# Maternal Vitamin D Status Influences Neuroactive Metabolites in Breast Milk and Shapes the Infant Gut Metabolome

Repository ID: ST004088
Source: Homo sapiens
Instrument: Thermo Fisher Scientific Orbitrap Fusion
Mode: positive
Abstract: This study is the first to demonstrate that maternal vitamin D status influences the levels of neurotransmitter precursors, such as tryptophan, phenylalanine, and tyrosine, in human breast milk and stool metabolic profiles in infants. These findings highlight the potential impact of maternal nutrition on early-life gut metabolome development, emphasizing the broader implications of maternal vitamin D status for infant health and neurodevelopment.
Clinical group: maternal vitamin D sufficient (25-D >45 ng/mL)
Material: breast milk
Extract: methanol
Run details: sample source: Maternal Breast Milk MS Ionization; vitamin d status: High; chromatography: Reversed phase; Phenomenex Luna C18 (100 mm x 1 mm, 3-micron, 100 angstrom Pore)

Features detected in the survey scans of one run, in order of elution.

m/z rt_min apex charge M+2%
639.5553 29.50 2.0e4 - -
371.3883 29.50 1.9e4 - -
577.3949 29.50 1.8e4 - -
523.8727 29.50 1.8e4 - -
479.3399 29.50 1.7e4 - -
605.4259 29.50 1.5e4 - -
595.4056 29.50 1.5e4 - -
641.5708 29.50 1.4e4 - -
459.3944 29.50 1.4e4 - -
503.4307 29.50 1.4e4 - -
471.3682 29.50 1.3e4 - -
573.4542 29.50 1.2e4 1 -
393.2094 29.51 3.7e4 - -
522.5969 29.51 3.1e4 1 -
551.6316 29.51 2.5e4 1 -
545.4232 29.51 2.2e4 - -
481.2616 29.51 1.7e4 - -
543.3864 29.51 1.5e4 1 -
596.4878 29.51 1.4e4 - -
409.1833 29.51 1.3e4 - -
114.0914 29.52 3.9e4 - -
146.9803 29.52 9.7e4 - -
307.1900 29.52 7.0e4 - -
121.9662 29.52 3.2e4 - -
371.3262 29.52 3.1e4 - -
327.7033 29.52 2.7e4 - -
118.0863 29.58 1.2e4 - -
111.0203 29.59 7.1e4 - -
371.2989 29.61 1.9e4 - -
544.4102 29.63 1.4e4 - -
499.3602 29.63 1.3e4 - -
641.5711 29.63 1.3e4 - -
579.4613 29.65 1.2e4 1 -
146.9803 29.66 1.0e5 - -
500.4214 29.66 1.6e4 - -
371.3003 29.67 1.5e4 - -
111.0203 29.69 8.5e4 - -
114.0914 29.69 3.7e4 - -
146.9803 29.69 9.5e4 - -
550.6281 29.73 6.4e4 - -
601.4431 29.73 3.1e4 - -
617.4801 29.73 3.0e4 - -
639.5554 29.73 1.5e4 - -
146.9803 29.76 8.9e4 - -
561.4178 29.76 1.4e4 - -
573.4543 29.76 1.4e4 - -
371.3007 29.78 1.9e4 - -
146.9803 29.81 9.4e4 - -
371.3883 29.82 1.6e4 - -
533.3869 29.84 2.1e4 - -
435.2951 29.84 2.1e4 - -
306.1604 29.84 1.7e4 - -
403.3422 29.84 1.4e4 - -
428.3548 29.84 1.3e4 - -
217.1046 29.85 1.0e5 - -
434.3011 29.85 4.2e4 - -
144.0655 29.85 2.1e4 - -
146.9803 29.85 1.0e5 - -
305.1570 29.88 8.8e4 - -
349.1833 29.88 5.9e4 - -
416.3733 29.88 3.3e4 1 -
522.5969 29.88 2.9e4 - -
147.0652 29.88 2.8e4 - -
437.2357 29.88 2.7e4 - -
551.6314 29.88 2.3e4 - -
365.1573 29.88 1.6e4 - -
444.4046 29.88 1.3e4 - -
130.1591 29.89 2.4e4 - -
146.9803 29.95 9.7e4 - -
170.0964 29.95 1.3e4 - -
307.6913 29.98 1.6e4 - -
331.2091 29.98 1.4e4 - -
380.2092 29.98 1.4e4 - -
146.9803 30.05 9.8e4 - -
111.0203 30.05 7.5e4 - -
459.3948 30.05 1.3e4 - -
603.4920 30.07 4.9e4 - -
577.3948 30.07 1.5e4 - -
146.9803 30.07 1.0e5 - -
147.9311 30.07 5.9e4 - -
550.6281 30.07 5.6e4 - -
195.1227 30.07 4.4e4 - -
129.0546 30.07 3.4e4 - -
522.5969 30.07 3.2e4 - -
615.4644 30.07 3.0e4 - -
604.4854 30.07 2.9e4 - -
601.4431 30.07 2.5e4 - -
459.3856 30.07 1.6e4 1 -
123.9644 30.07 1.5e4 - -
639.5553 30.07 1.4e4 - -
321.1310 30.07 1.2e4 - -
174.0761 30.12 1.7e4 - -
149.9308 30.15 5.9e4 - -
371.3003 30.17 1.7e4 - -
146.9803 30.19 9.3e4 - -
625.4641 30.21 1.2e4 - -
146.9803 30.25 9.7e4 - -
499.4183 30.25 9.4e4 - -
427.3612 30.25 5.0e4 1 19
380.2093 30.25 1.6e4 1 48
486.3865 30.25 1.3e4 - -
146.9803 30.27 9.3e4 - -
111.0203 30.31 6.5e4 - -
403.3422 30.32 1.5e4 - -
147.0652 30.34 2.6e4 - -
129.0546 30.35 3.0e4 - -
603.4919 30.36 5.3e4 - -
543.4076 30.36 3.1e4 - -
551.6316 30.36 2.7e4 - -
284.2948 30.36 1.7e4 - -
262.1342 30.36 1.4e4 - -
561.4180 30.36 1.3e4 - -
331.2091 30.38 1.3e4 - -
111.0203 30.39 7.0e4 - -
371.3007 30.39 1.8e4 - -
146.9803 30.40 8.7e4 - -
111.0203 30.47 7.2e4 - -
146.9803 30.48 9.4e4 - -
525.2878 30.48 1.2e4 - -
195.0877 30.49 2.9e4 - -
111.0204 30.50 6.4e4 - -
111.0203 30.52 6.2e4 - -
111.0203 30.54 8.2e4 - -
371.3006 30.54 2.0e4 - -
146.9803 30.57 8.6e4 - -
605.4259 30.57 1.6e4 1 -
307.1900 30.58 8.1e4 - -
139.9879 30.58 6.7e4 - -
477.4053 30.58 6.0e4 - -
550.6281 30.58 5.2e4 - -
485.3837 30.58 3.5e4 1 -
522.5968 30.58 3.1e4 - -
129.0546 30.58 3.0e4 - -
533.3869 30.58 1.9e4 1 -
618.4828 30.58 1.3e4 - -
561.4181 30.58 1.2e4 - -
382.4042 30.58 4.4e4 - -
147.9311 30.58 4.4e4 - -
604.4853 30.58 3.5e4 - -
173.0784 30.58 3.2e4 - -
327.7033 30.58 3.1e4 - -
543.4076 30.58 2.5e4 - -
339.3451 30.58 2.1e4 - -
577.3947 30.58 1.5e4 - -
503.4307 30.58 1.2e4 - -
146.9803 30.61 8.9e4 - -
310.3104 30.62 7.7e4 1 -
114.0914 30.62 4.0e4 - -
641.5708 30.62 1.3e4 - -
544.4101 30.62 1.3e4 - -
111.0203 30.64 7.4e4 - -
547.4389 30.66 1.6e4 - -
146.9803 30.67 8.8e4 - -
616.4668 30.67 1.3e4 - -
111.0203 30.69 7.2e4 - -
129.0546 30.70 3.0e4 - -
308.6892 30.70 1.4e4 - -
371.3006 30.73 2.2e4 - -
111.0203 30.74 8.3e4 - -
100.5100 30.74 1.7e4 - -
146.9803 30.79 9.5e4 - -
617.4802 30.79 3.8e4 - -
130.1591 30.79 2.2e4 - -
418.3679 30.79 1.5e4 - -
147.0652 30.80 2.5e4 - -
111.0204 30.84 5.9e4 - -
111.0203 30.86 7.9e4 - -
129.0546 30.87 2.5e4 - -
371.3007 30.88 2.0e4 1 -
146.9803 30.91 8.4e4 - -
371.3007 30.91 2.6e4 1 -
202.1802 30.91 1.8e4 1 -
577.3948 30.92 1.5e4 1 -
111.0204 30.93 7.3e4 - -
114.0914 30.93 3.2e4 - -
434.3011 30.96 2.6e4 - -
641.4779 30.96 1.3e4 - -
129.0546 30.99 2.7e4 1 -
111.0203 31.04 7.3e4 - -
149.9308 31.04 5.0e4 - -
146.9803 31.06 8.8e4 - -
111.0203 31.06 7.8e4 - -
163.1329 31.06 1.3e4 - -
603.4823 31.10 8.5e4 - -
111.0203 31.10 6.3e4 - -
307.6914 31.10 3.2e4 - -
481.2616 31.10 1.7e4 1 -
475.3758 31.10 1.6e4 - -
641.4777 31.10 1.6e4 1 -
544.4099 31.10 1.5e4 - -
395.3038 31.10 1.5e4 - -
494.5655 31.10 1.3e4 - -
147.9311 31.11 4.5e4 - -
603.4920 31.13 5.1e4 - -
114.0914 31.13 3.1e4 - -
130.1591 31.13 2.1e4 - -
174.0761 31.13 1.5e4 - -
350.1867 31.13 1.2e4 - -
111.0203 31.14 7.6e4 - -
604.4855 31.15 3.3e4 - -
